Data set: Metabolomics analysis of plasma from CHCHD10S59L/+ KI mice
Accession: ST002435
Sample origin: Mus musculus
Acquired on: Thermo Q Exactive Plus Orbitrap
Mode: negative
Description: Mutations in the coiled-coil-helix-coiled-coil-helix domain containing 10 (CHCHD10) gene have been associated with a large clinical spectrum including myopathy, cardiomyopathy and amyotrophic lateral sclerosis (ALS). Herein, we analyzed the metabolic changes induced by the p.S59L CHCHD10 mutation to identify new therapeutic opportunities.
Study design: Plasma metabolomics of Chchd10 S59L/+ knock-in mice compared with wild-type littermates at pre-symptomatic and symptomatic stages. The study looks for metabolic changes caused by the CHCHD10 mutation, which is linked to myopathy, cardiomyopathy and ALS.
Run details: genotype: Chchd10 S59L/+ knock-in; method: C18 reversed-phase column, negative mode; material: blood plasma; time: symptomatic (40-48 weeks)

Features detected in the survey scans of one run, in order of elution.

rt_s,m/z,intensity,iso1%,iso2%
898,831.524,1.6e5,-,-
898,114.933,5.9e5,-,-
898,100.932,2.6e5,-,-
898,355.322,9.2e5,22,-
899,858.553,2.4e5,46,-
899,146.960,5.0e5,-,-
900,100.925,4.6e5,8,-
901,597.306,1.7e5,-,-
902,104.953,1.9e5,-,-
903,718.857,4.2e5,18,-
903,114.989,2.2e5,-,-
903,583.110,1.9e5,-,-
903,856.536,3.0e5,38,-
903,786.844,2.4e5,-,-
903,712.840,1.8e5,-,-
904,146.960,5.1e5,-,-
904,515.122,3.5e5,-,-
904,84.989,3.5e5,-,-
905,115.907,2.7e5,-,-
905,419.240,8.4e5,30,-
905,413.223,6.4e5,24,-
905,691.190,2.7e5,33,-
905,449.295,1.7e5,48,-
906,487.227,5.7e5,24,-
906,481.210,5.1e5,-,-
906,617.185,4.7e5,-,-
906,549.198,4.4e5,22,-
906,428.188,3.6e5,27,-
906,623.202,3.3e5,34,-
906,412.193,3.1e5,-,-
906,685.173,2.9e5,-,-
906,753.161,2.4e5,-,-
906,115.932,2.2e5,-,-
906,112.973,1.9e5,-,-
906,555.215,4.8e5,30,-
906,431.195,4.3e5,22,35
906,470.198,4.6e5,38,-
906,759.177,1.7e5,-,-
907,456.219,1.8e5,-,-
907,653.303,7.1e5,-,-
909,375.294,5.0e5,25,-
909,636.351,2.3e5,29,-
909,596.394,4.2e5,34,-
910,462.964,2.0e5,-,-
911,114.989,2.2e5,-,-
911,97.930,2.2e5,-,-
912,309.280,4.7e5,29,-
913,115.907,2.2e5,-,-
913,409.206,1.6e5,-,-
913,146.923,1.6e5,-,-
913,100.925,4.2e5,-,-
914,115.932,3.0e5,-,-
914,580.340,6.7e5,34,8
915,860.568,5.6e5,45,-
915,724.456,3.2e5,36,-
916,409.312,2.6e5,27,-
917,862.582,2.3e5,49,-
917,100.932,2.2e5,-,-
918,97.930,1.9e5,-,-
918,131.034,3.5e5,-,-
918,393.173,3.3e5,-,-
919,114.933,5.3e5,-,-
919,100.925,4.5e5,9,-
919,802.562,2.5e5,-,-
919,830.594,2.5e5,-,-
919,842.557,2.3e5,57,-
919,114.989,2.2e5,-,-
919,804.577,1.7e5,52,-
920,237.117,5.2e5,-,-
920,479.302,1.8e5,-,-
922,858.552,7.6e5,54,-
923,355.286,3.5e5,26,-
923,114.989,1.9e5,-,-
924,97.930,2.3e5,-,-
925,341.270,3.1e5,24,-
925,100.932,2.3e5,-,-
925,832.607,2.0e5,-,-
926,114.989,1.8e5,-,-
927,89.023,6.1e5,-,-
927,383.354,3.3e5,29,-
928,100.925,4.5e5,-,-
928,114.989,1.9e5,-,-
928,664.066,2.2e5,-,-
928,224.185,1.7e5,-,-
929,133.923,1.7e5,-,-
929,603.374,1.7e5,-,-
930,114.989,2.1e5,-,-
930,100.932,1.9e5,-,-
931,820.564,3.6e5,-,-
931,114.989,1.6e5,-,-
932,346.178,2.1e5,18,-
932,114.989,1.9e5,-,-
933,866.557,2.4e5,-,-
933,114.989,1.9e5,-,-
933,97.930,1.9e5,-,-
934,100.925,4.8e5,-,-
934,844.573,4.1e5,60,-
934,397.333,2.1e5,33,-
934,864.590,1.8e5,24,-
935,417.341,4.3e5,31,-
936,92.928,1.9e5,-,-
937,104.953,1.8e5,-,-
937,667.480,2.7e5,46,-
937,114.989,1.9e5,-,-
940,114.989,1.7e5,-,-
941,689.501,2.6e5,59,-
941,100.932,4.6e5,-,-
941,472.232,1.9e5,39,-
942,89.023,5.5e5,-,-
942,100.925,4.8e5,-,-
942,861.571,7.7e5,-,-
942,443.230,1.7e5,42,-
943,84.989,3.3e5,-,-
943,173.962,2.5e5,-,-
943,693.496,1.8e5,51,-
945,114.989,1.8e5,-,-
945,621.438,4.5e5,38,-
946,115.908,2.2e5,-,-
947,362.238,1.8e5,33,-
947,114.989,1.8e5,-,-
948,842.557,5.0e5,47,-
950,498.290,2.1e5,-,-
951,100.932,5.6e5,-,-
953,114.933,4.5e5,-,-
953,84.989,3.5e5,-,-
953,846.588,8.3e5,49,20
953,114.989,1.8e5,-,-
955,173.925,5.4e5,-,-
956,100.925,5.1e5,-,-
956,536.389,6.6e5,27,-
956,338.210,4.2e5,-,-
956,405.193,2.7e5,-,-
956,269.213,2.3e5,-,-
956,187.097,2.0e5,-,-
957,114.989,2.0e5,-,-
957,114.933,4.5e5,-,-
958,265.158,2.5e5,-,-
958,97.930,2.4e5,-,-
959,744.565,2.4e5,47,-
960,100.925,4.8e5,-,-
960,114.933,3.9e5,-,-
960,114.989,1.9e5,-,-
961,89.023,5.7e5,-,-
962,819.560,3.2e5,-,-
963,114.989,1.8e5,-,-
963,745.552,7.4e5,-,-
963,146.923,2.0e5,-,-
964,115.907,2.1e5,-,-
964,112.997,1.6e5,-,-
965,746.555,3.4e5,-,-
967,146.923,1.6e5,-,-
969,114.933,4.3e5,-,-
969,845.576,4.0e5,-,-
969,733.552,2.0e5,-,-
970,92.928,1.9e5,-,-
970,115.932,2.3e5,-,-
971,90.932,4.1e5,-,-
971,114.989,1.8e5,-,-
971,146.923,1.7e5,-,-
971,844.573,7.6e5,-,-
971,537.387,1.7e5,-,-
975,131.943,1.1e6,-,-
975,159.946,2.1e5,-,-
976,511.328,2.3e5,-,-
977,101.923,1.6e5,-,-
979,115.907,3.2e5,-,-
979,112.972,1.7e5,-,-
980,115.932,2.5e5,-,-
981,747.567,6.5e5,55,14
981,100.925,5.3e5,-,-
981,146.923,1.8e5,-,-
982,376.928,4.8e5,25,-
982,232.931,1.8e5,-,-
983,668.458,2.5e5,54,-
984,100.925,9.9e5,-,-
984,582.511,7.2e5,42,-
984,133.922,3.9e5,-,-
984,114.933,6.4e5,-,-
984,256.156,6.4e5,16,-
984,535.386,6.0e5,45,-
984,224.129,5.2e5,14,-
984,97.930,4.5e5,-,-
984,145.923,4.5e5,-,-
984,84.989,4.0e5,-,-
984,110.975,3.8e5,-,-
984,425.259,3.1e5,-,-
984,353.201,3.0e5,-,-
984,738.534,3.0e5,51,-
984,309.175,2.8e5,-,-
984,355.159,2.2e5,17,-
984,383.190,2.1e5,-,-
984,528.277,1.8e5,-,-
984,171.946,1.8e5,-,-
984,307.195,1.6e5,-,-
984,221.947,8.3e5,-,-
984,100.932,5.9e5,-,-
984,281.143,5.3e5,19,-
984,265.148,4.8e5,-,-
984,293.180,4.5e5,-,-
984,61.987,3.4e5,-,-
984,697.469,2.6e5,57,-
984,483.279,2.5e5,-,-
984,157.011,2.3e5,-,-
984,500.297,2.2e5,41,-
984,562.297,2.0e5,51,-
984,225.061,1.8e5,-,-
984,142.928,1.7e5,-,-
984,311.169,1.6e5,-,-
984,179.055,7.7e5,-,-
984,114.989,2.9e5,-,-
984,207.967,2.1e5,-,-
985,134.894,2.3e5,-,-
985,860.849,1.6e5,-,-
988,84.989,3.3e5,-,-
